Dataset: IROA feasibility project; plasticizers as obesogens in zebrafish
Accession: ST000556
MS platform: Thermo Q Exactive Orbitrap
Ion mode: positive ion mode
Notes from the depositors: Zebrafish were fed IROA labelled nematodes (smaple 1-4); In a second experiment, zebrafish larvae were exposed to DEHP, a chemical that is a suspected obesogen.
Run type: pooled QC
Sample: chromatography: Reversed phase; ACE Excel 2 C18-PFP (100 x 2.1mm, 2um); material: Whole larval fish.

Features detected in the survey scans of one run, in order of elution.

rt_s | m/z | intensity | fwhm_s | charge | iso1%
583 | 233.175 | 2.2e5 | 4 | 1 | 13
584 | 242.174 | 5.4e5 | 2 | 1 | 15
584 | 153.091 | 2.6e5 | 3 | 1 | 11
584 | 89.507 | 1.8e5 | 6 | - | -
584 | 308.182 | 2.2e5 | 1 | 1 | 17
584 | 357.126 | 1.6e5 | 2 | 1 | 21
584 | 325.161 | 1.3e5 | 2 | 1 | 16
584 | 146.060 | 6.6e5 | 2 | - | -
584 | 82.022 | 1.6e5 | 4 | - | -
585 | 147.062 | 1.9e5 | 3 | - | -
585 | 70.013 | 8.4e5 | 35 | - | -
585 | 82.022 | 1.9e5 | 5 | - | -
586 | 177.091 | 6.7e5 | 2 | 1 | 13
586 | 245.137 | 1.6e5 | 2 | 1 | 11
586 | 233.078 | 4.8e5 | 2 | 1 | 12
586 | 135.080 | 1.8e5 | 3 | 1 | 14
586 | 84.960 | 1.5e5 | 61 | - | -
586 | 227.128 | 4.5e5 | 2 | 1 | 12
586 | 249.109 | 3.2e5 | 2 | - | -
587 | 149.059 | 2.3e5 | 2 | 1 | 11
587 | 211.097 | 2.5e5 | 2 | 1 | 14
587 | 244.154 | 2.4e5 | 2 | 1 | 15
587 | 101.528 | 1.7e5 | 17 | - | -
587 | 264.180 | 1.1e6 | 2 | 1 | 13
587 | 189.112 | 1.0e6 | 2 | 1 | 9
587 | 266.127 | 8.6e5 | 2 | 2 | 28
587 | 100.033 | 4.5e5 | 19 | - | -
587 | 278.196 | 2.8e5 | 2 | 1 | 14
587 | 326.127 | 2.7e5 | 2 | 1 | 16
587 | 155.578 | 2.1e5 | 2 | 2 | 27
587 | 537.262 | 2.0e5 | 1 | 1 | 26
587 | 161.064 | 1.8e5 | 2 | 2 | 16
587 | 291.118 | 1.6e5 | 2 | 1 | 12
587 | 152.059 | 1.5e5 | 2 | - | -
587 | 531.247 | 1.4e5 | 2 | 1 | 27
587 | 125.096 | 4.5e5 | 2 | 1 | 10
587 | 292.212 | 4.5e5 | 2 | 1 | 18
587 | 285.110 | 1.9e5 | 2 | - | -
587 | 143.054 | 1.4e5 | 2 | - | -
587 | 143.106 | 1.4e5 | 2 | - | -
